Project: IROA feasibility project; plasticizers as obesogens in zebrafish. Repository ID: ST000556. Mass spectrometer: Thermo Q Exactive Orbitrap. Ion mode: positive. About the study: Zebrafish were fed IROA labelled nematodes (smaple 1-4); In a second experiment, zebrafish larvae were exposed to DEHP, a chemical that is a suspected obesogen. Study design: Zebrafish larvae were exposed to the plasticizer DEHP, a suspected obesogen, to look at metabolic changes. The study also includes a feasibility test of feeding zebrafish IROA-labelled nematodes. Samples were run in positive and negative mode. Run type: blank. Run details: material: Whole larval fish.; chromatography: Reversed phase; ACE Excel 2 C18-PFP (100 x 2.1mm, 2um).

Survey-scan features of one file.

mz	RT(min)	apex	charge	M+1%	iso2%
177.164	14.36	3.5e4	-	-	-
458.346	14.37	9.5e4	1	28	-
90.507	14.39	3.6e4	-	-	-
81.521	14.39	1.3e5	-	-	-
269.211	14.40	3.7e4	-	-	-
84.058	14.42	4.0e4	-	-	-
414.322	14.43	1.3e5	1	27	-
397.295	14.43	3.5e4	-	-	-
299.200	14.44	3.8e4	1	23	-
300.290	14.45	5.8e4	1	23	-
419.278	14.45	5.5e4	1	30	-
484.254	14.45	4.7e4	1	22	-
316.321	14.45	5.6e4	-	-	-
283.262	14.46	2.7e5	1	20	-
310.309	14.46	8.6e4	1	17	-
350.303	14.46	8.1e4	1	20	-
328.319	14.46	6.1e4	1	24	-
265.252	14.46	4.7e4	-	-	-
81.521	14.47	1.1e5	-	-	-
90.507	14.47	3.5e4	-	-	-
221.153	14.48	5.2e4	-	-	-
614.483	14.49	6.2e4	1	43	-
370.295	14.50	1.3e5	1	24	-
227.128	14.51	4.4e4	-	-	-
84.058	14.51	4.2e4	-	-	-
375.250	14.51	7.8e4	1	23	-
512.413	14.51	4.6e4	1	28	-
90.507	14.51	3.6e4	-	-	-
262.143	14.53	2.7e5	1	17	-
161.096	14.53	6.5e4	-	-	-
203.107	14.53	1.8e5	1	15	-
273.184	14.53	6.8e4	1	22	-
131.533	14.54	5.7e4	-	-	-
241.215	14.54	4.1e4	-	-	-
570.456	14.55	1.0e5	1	38	9
85.076	14.55	8.9e4	-	-	-
350.303	14.56	6.1e4	1	25	13
310.309	14.57	7.2e4	1	20	-
328.319	14.57	4.3e4	1	21	-
221.153	14.57	9.4e4	1	15	-
84.058	14.57	4.5e4	-	-	-
283.262	14.59	2.0e5	1	19	-
265.252	14.59	3.9e4	-	-	-
468.388	14.59	7.0e4	1	27	-
105.033	14.60	3.8e4	-	-	-
343.153	14.61	3.2e5	1	23	3
360.179	14.61	1.7e5	1	21	-
297.241	14.61	9.4e4	1	17	-
331.224	14.61	5.8e4	1	24	-
388.212	14.61	3.9e4	-	-	-
81.521	14.61	9.7e4	-	-	-
84.058	14.62	4.3e4	-	-	-
526.430	14.63	2.0e5	1	29	6
403.246	14.63	1.1e5	-	-	-
443.239	14.63	8.2e4	1	32	-
273.205	14.64	9.3e4	1	19	-
295.188	14.65	5.0e4	1	20	-
424.364	14.67	1.1e5	1	28	-
299.257	14.69	8.9e4	1	22	-
81.521	14.69	8.8e4	-	-	-
465.378	14.69	4.0e4	-	-	-
487.357	14.70	4.8e4	1	26	-
482.405	14.70	2.8e5	1	28	5
212.053	14.70	3.8e4	-	-	-
324.217	14.71	7.9e4	1	17	-
358.201	14.71	3.6e4	1	28	-
335.124	14.72	2.9e5	1	19	-
91.054	14.72	9.2e4	-	-	-
310.200	14.72	4.2e4	-	-	-
190.050	14.72	7.9e4	1	9	-
84.058	14.72	4.9e4	-	-	-
275.258	14.73	1.8e5	1	16	-
297.240	14.73	1.2e5	1	17	-
283.262	14.74	4.4e4	-	-	-
81.521	14.74	8.3e4	-	-	-
380.335	14.75	2.1e5	1	21	-
228.268	14.75	8.3e4	1	20	-
363.308	14.75	7.6e4	1	27	-
385.291	14.75	6.4e4	1	25	-
444.338	14.77	3.5e4	-	-	-
421.353	14.78	8.3e4	-	-	-
213.185	14.78	4.4e4	-	-	-
443.335	14.79	1.5e5	-	-	-
570.455	14.79	4.2e4	1	31	-
228.232	14.80	1.8e5	1	17	-
81.521	14.80	7.4e4	-	-	-
84.058	14.81	4.5e4	-	-	-
223.063	14.82	3.3e5	-	-	-
371.100	14.82	2.9e5	1	31	21
190.071	14.82	2.6e5	-	-	-
297.082	14.82	2.2e5	1	26	14
167.055	14.82	2.5e5	-	-	-
149.044	14.82	1.6e5	-	-	-
303.253	14.82	6.5e4	1	23	-
494.173	14.82	5.7e4	-	-	-
224.062	14.82	5.2e4	-	-	-
508.187	14.82	4.7e4	1	45	24
336.310	14.83	2.6e5	1	21	-
319.284	14.83	1.6e5	1	18	-
341.265	14.84	1.2e5	1	27	-
227.200	14.84	5.5e4	-	-	-
210.221	14.86	4.4e4	-	-	-
378.328	14.86	3.9e4	1	25	-
399.308	14.87	1.8e5	1	24	-
81.520	14.87	6.2e4	-	-	-
851.251	14.87	4.4e4	-	-	-
377.324	14.88	1.9e5	-	-	-
852.252	14.88	3.7e4	-	-	-
88.076	14.89	1.3e5	1	7	-
238.198	14.89	8.9e4	-	-	-
81.521	14.90	6.1e4	-	-	-
329.210	14.90	5.1e4	-	-	-
90.977	14.90	9.5e4	-	-	-
850.251	14.91	5.1e4	-	-	-
81.520	14.92	6.4e4	-	-	-
85.076	14.92	6.4e4	-	-	-
275.258	14.94	2.0e5	1	18	-
297.239	14.94	1.5e5	1	19	-
292.284	14.95	1.0e5	1	20	-
151.097	14.95	5.6e4	-	-	-
84.058	14.95	4.7e4	-	-	-
333.299	14.96	2.2e5	1	22	-
355.280	14.96	2.1e5	1	20	-
141.091	14.96	3.5e4	-	-	-
299.257	14.96	1.2e5	1	21	-
85.076	14.97	7.3e4	-	-	-
81.520	14.97	5.2e4	-	-	-
339.289	14.98	5.4e4	1	26	-
261.185	14.99	7.0e4	1	20	-
81.520	15.00	5.5e4	-	-	-
199.169	15.04	2.6e5	1	13	-
111.117	15.04	1.5e5	1	9	-
304.248	15.04	4.1e4	-	-	-
403.231	15.05	1.4e5	1	21	-
425.215	15.05	4.8e4	1	26	-
81.520	15.07	5.2e4	-	-	-
107.070	15.07	4.1e4	-	-	-
289.273	15.07	1.1e5	1	19	-
306.299	15.07	9.8e4	1	21	-
311.255	15.08	1.0e5	1	18	-
301.215	15.08	6.2e4	1	19	-
299.257	15.09	8.5e4	1	23	-
255.231	15.09	4.1e4	-	-	-
102.535	15.09	3.7e4	-	-	-
81.520	15.10	4.7e4	-	-	-
81.521	15.12	4.8e4	-	-	-
371.182	15.12	1.4e5	1	25	-
349.201	15.12	2.0e5	1	18	-
366.226	15.12	9.2e4	1	21	-
81.521	15.15	4.5e4	-	-	-
300.290	15.18	1.8e5	1	21	-
253.288	15.18	5.3e4	1	23	-
434.466	15.18	3.6e4	-	-	-
88.076	15.18	1.3e5	1	6	-
312.325	15.18	3.7e4	1	24	-
279.158	15.20	1.4e5	1	16	-
80.948	15.20	6.9e4	-	-	-
403.246	15.20	5.5e4	1	29	-
125.096	15.21	3.0e5	1	9	-
443.238	15.21	1.3e5	1	31	-
438.283	15.21	9.5e4	1	30	-
143.106	15.21	6.3e4	-	-	-
90.526	15.22	1.1e5	-	-	-
280.263	15.23	4.9e4	1	20	-
221.153	15.23	1.2e5	1	16	-
424.306	15.25	4.5e4	1	33	-
327.325	15.25	3.8e4	-	-	-
438.379	15.25	3.6e4	1	25	-
429.261	15.26	1.9e5	1	22	4
80.948	15.28	7.0e4	-	-	-
85.076	15.29	9.0e4	-	-	-
283.262	15.32	3.9e4	1	20	-
90.526	15.33	1.2e5	-	-	-
88.076	15.34	1.4e5	-	-	-
356.353	15.35	4.3e4	-	-	-
378.333	15.35	3.6e4	1	27	-
394.353	15.35	6.0e4	1	23	-
90.526	15.36	1.1e5	-	-	-
81.521	15.36	4.6e4	-	-	-
95.060	15.37	5.6e4	-	-	-
227.200	15.39	3.6e4	-	-	-
832.581	15.41	3.6e4	-	-	-
119.086	15.42	2.3e5	1	10	-
684.205	15.42	3.9e4	-	-	-
338.342	15.43	5.6e4	1	30	-
356.353	15.43	3.8e4	1	32	-
221.153	15.44	2.0e5	1	15	-
217.159	15.44	4.8e4	-	-	-
350.326	15.45	6.8e4	1	30	-
333.299	15.45	3.6e4	-	-	-
228.232	15.46	4.8e4	-	-	-
85.076	15.48	8.4e4	-	-	-
149.023	15.49	1.3e5	1	9	-
279.158	15.49	1.1e5	1	16	-
81.520	15.49	3.9e4	-	-	-
251.046	15.50	1.0e5	1	13	-
407.278	15.50	7.4e4	1	27	-
167.034	15.50	3.7e4	-	-	-
429.260	15.50	6.6e4	-	-	-
433.984	15.52	3.6e4	1	32	-
90.526	15.55	9.0e4	-	-	-
135.080	15.58	8.2e4	-	-	-
286.309	15.58	5.5e4	1	24	-
434.467	15.58	4.2e4	1	28	-
85.076	15.58	1.2e5	-	-	-
459.244	15.58	4.4e4	-	-	-
81.521	15.58	3.8e4	-	-	-
90.526	15.60	8.2e4	-	-	-
371.314	15.60	4.3e4	-	-	-
311.294	15.62	1.1e5	1	21	-
924.269	15.64	5.1e4	-	-	-
85.076	15.65	8.5e4	-	-	-
559.131	15.67	2.6e5	1	49	34
223.063	15.67	1.5e5	-	-	-
94.065	15.67	5.8e4	-	-	-
149.044	15.67	4.0e4	-	-	-
519.140	15.68	1.6e5	1	47	33
537.148	15.68	8.2e4	1	50	34
331.190	15.68	8.1e4	1	20	-
190.071	15.68	5.7e4	-	-	-
297.080	15.68	4.1e4	1	26	18
167.055	15.68	3.8e4	-	-	-
81.520	15.70	3.7e4	-	-	-
925.268	15.70	4.2e4	-	-	-
433.990	15.70	4.0e4	-	-	-
85.076	15.71	1.1e5	-	-	-
71.085	15.72	7.6e4	-	-	-
85.101	15.73	4.3e4	-	-	-
133.076	15.73	3.9e4	-	-	-
241.891	15.74	3.7e4	-	-	-
90.526	15.74	1.2e5	-	-	-
810.599	15.75	2.9e5	-	-	-
71.085	15.75	1.6e5	-	-	-
434.456	15.75	3.7e4	-	-	-
389.266	15.75	3.6e4	-	-	-
256.300	15.75	1.8e5	1	23	-
245.295	15.75	9.0e4	-	-	-
453.241	15.75	7.8e4	-	-	-
85.101	15.75	6.2e4	-	-	-
84.081	15.75	4.8e4	-	-	-
81.520	15.75	4.3e4	-	-	-
235.205	15.75	5.7e4	-	-	-
926.271	15.75	4.2e4	-	-	-
812.606	15.76	4.8e4	-	-	-
136.086	15.76	4.3e4	-	-	-
85.076	15.76	1.8e5	-	-	-
84.058	15.76	6.2e4	-	-	-
111.055	15.76	4.7e4	-	-	-
98.071	15.76	3.7e4	-	-	-
71.085	15.77	1.7e5	1	6	-
304.297	15.77	1.1e5	-	-	-
219.175	15.77	7.4e4	-	-	-
762.593	15.77	5.7e4	-	-	-
83.040	15.77	4.8e4	-	-	-
811.607	15.77	1.4e5	-	-	-
109.522	15.77	1.2e5	-	-	-
393.200	15.77	7.7e4	-	-	-
85.101	15.77	5.8e4	-	-	-
71.060	15.77	5.3e4	-	-	-
81.521	15.77	4.1e4	-	-	-
111.522	15.77	3.6e4	-	-	-
325.309	15.77	3.5e4	-	-	-
243.184	15.78	6.0e4	-	-	-
433.983	15.78	4.0e4	-	-	-
411.211	15.78	4.5e4	-	-	-
97.076	15.79	9.3e4	-	-	-
95.060	15.79	8.2e4	-	-	-
356.351	15.79	7.1e4	-	-	-
80.948	15.79	8.5e4	-	-	-
786.595	15.79	4.7e4	-	-	-
85.076	15.80	2.0e5	-	-	-
85.101	15.81	4.3e4	-	-	-
832.582	15.81	4.0e4	-	-	-
422.290	15.82	1.2e5	-	-	-
127.112	15.82	2.1e5	-	-	-
405.262	15.82	1.2e5	1	24	-
427.243	15.82	9.3e4	1	25	-
109.101	15.82	4.9e4	-	-	-
90.526	15.83	1.4e5	-	-	-
331.285	15.83	7.8e4	1	28	-
646.538	15.83	4.7e4	-	-	-
270.278	15.83	3.8e4	-	-	-
85.101	15.83	4.9e4	-	-	-
423.292	15.83	3.7e4	-	-	-
111.522	15.83	3.6e4	-	-	-
85.076	15.84	1.9e5	-	-	-
81.045	15.84	9.9e4	-	-	-
83.041	15.85	4.2e4	-	-	-
83.080	15.85	4.7e4	-	-	-
85.101	15.86	3.7e4	-	-	-
84.058	15.87	6.6e4	-	-	-
437.231	15.89	1.5e5	-	-	-
88.076	15.95	1.4e5	-	-	-
85.076	15.95	1.3e5	-	-	-
433.981	15.98	3.9e4	-	-	-
95.060	15.99	7.6e4	-	-	-
434.460	16.00	3.9e4	1	36	-
337.235	16.04	2.8e5	1	19	-
332.278	16.04	2.6e5	1	25	-
259.190	16.04	4.5e4	1	17	-
433.994	16.04	4.3e4	-	-	-
90.526	16.06	8.0e4	-	-	-
111.522	16.06	3.6e4	-	-	-
313.272	16.07	1.7e5	1	21	-
256.263	16.08	1.9e5	1	20	-
81.045	16.08	7.4e4	-	-	-
255.231	16.08	7.3e4	1	19	-
88.076	16.10	1.3e5	-	-	-
389.268	16.10	9.4e4	1	22	-
433.991	16.10	4.5e4	1	31	-
429.261	16.10	3.5e4	1	29	-
452.241	16.11	2.5e5	-	-	-
422.291	16.14	5.5e4	1	25	-
127.112	16.15	2.3e5	1	10	-
90.526	16.15	7.1e4	-	-	-
427.243	16.15	4.1e4	1	31	-
282.279	16.17	1.4e5	1	19	-
433.980	16.17	3.5e4	1	28	-
85.076	16.17	1.1e5	-	-	-
123.080	16.17	3.7e4	-	-	-
95.060	16.18	6.1e4	-	-	-
111.522	16.20	3.5e4	-	-	-
88.076	16.22	1.3e5	-	-	-
85.076	16.22	9.4e4	-	-	-
434.467	16.25	4.1e4	-	-	-
702.216	16.27	4.0e4	1	62	-
85.076	16.28	9.5e4	-	-	-
94.065	16.29	6.0e4	-	-	-
88.076	16.29	1.3e5	-	-	-
434.466	16.30	4.9e4	-	-	-
445.334	16.36	1.9e5	-	-	-
88.076	16.36	1.4e5	-	-	-
85.076	16.37	8.7e4	-	-	-
467.317	16.39	3.2e5	-	-	-
462.359	16.39	2.7e5	1	28	-
468.320	16.41	9.5e4	-	-	-
85.076	16.42	9.3e4	-	-	-
422.291	16.43	3.6e4	1	12	-
405.261	16.43	3.5e4	1	38	-
85.076	16.45	9.7e4	-	-	-
446.338	16.46	5.6e4	-	-	-
434.476	16.46	3.6e4	-	-	-
88.076	16.48	1.3e5	-	-	-
85.076	16.49	1.1e5	-	-	-
179.070	16.49	5.5e4	-	-	-
434.467	16.55	4.0e4	1	32	-
90.526	16.61	7.8e4	-	-	-
279.158	16.63	1.5e5	1	18	-
429.240	16.63	4.4e4	-	-	-
436.340	16.64	6.6e4	1	27	-
113.132	16.64	3.5e4	-	-	-
167.033	16.64	7.4e4	-	-	-
422.327	16.65	6.8e4	1	27	-
71.086	16.65	5.9e4	-	-	-
81.520	16.68	3.6e4	-	-	-
633.151	16.69	2.3e5	1	55	40
371.100	16.69	1.9e5	1	31	22
223.063	16.69	1.5e5	-	-	-
445.120	16.69	1.0e5	1	42	25
402.357	16.69	4.8e4	1	32	-
370.356	16.74	5.5e4	1	22	-
782.563	16.74	6.0e4	-	-	-
90.526	16.76	8.2e4	-	-	-
81.520	16.77	4.1e4	-	-	-
369.350	16.80	1.6e5	-	-	-
761.586	16.80	2.0e5	-	-	-
165.113	16.86	2.5e5	-	-	-
88.076	16.87	2.0e5	-	-	-
721.576	16.88	5.1e4	1	49	-
225.135	16.88	4.8e4	-	-	-
123.092	16.88	1.7e5	-	-	-
122.547	16.88	1.0e5	-	-	-
114.091	16.88	5.2e4	-	-	-
330.204	16.89	8.1e4	-	-	-
71.060	16.89	7.3e4	-	-	-
146.980	16.90	2.1e5	-	-	-
194.118	16.90	6.3e4	-	-	-
130.061	16.90	4.7e4	-	-	-
90.976	16.90	2.0e5	-	-	-
216.922	16.90	1.1e5	-	-	-
104.107	16.90	9.7e4	1	10	-
167.100	16.90	8.3e4	-	-	-
81.520	16.90	4.8e4	-	-	-
122.097	16.91	5.8e4	-	-	-
102.074	16.92	2.5e5	-	-	-
94.065	16.92	1.1e5	-	-	-
137.107	16.92	4.4e4	-	-	-
72.081	16.92	7.7e4	-	-	-
289.177	16.94	4.6e4	-	-	-
230.139	16.94	8.3e4	-	-	-
81.520	16.94	4.3e4	-	-	-
206.894	16.94	4.3e4	-	-	-
147.091	16.94	3.8e4	-	-	-
100.112	16.94	3.5e4	-	-	-
100.076	16.95	3.7e4	-	-	-
82.945	16.96	4.4e4	-	-	-
353.218	16.97	5.4e4	-	-	-
107.967	16.97	8.8e4	-	-	-
160.087	16.98	4.3e4	-	-	-
74.096	16.98	8.2e4	-	-	-
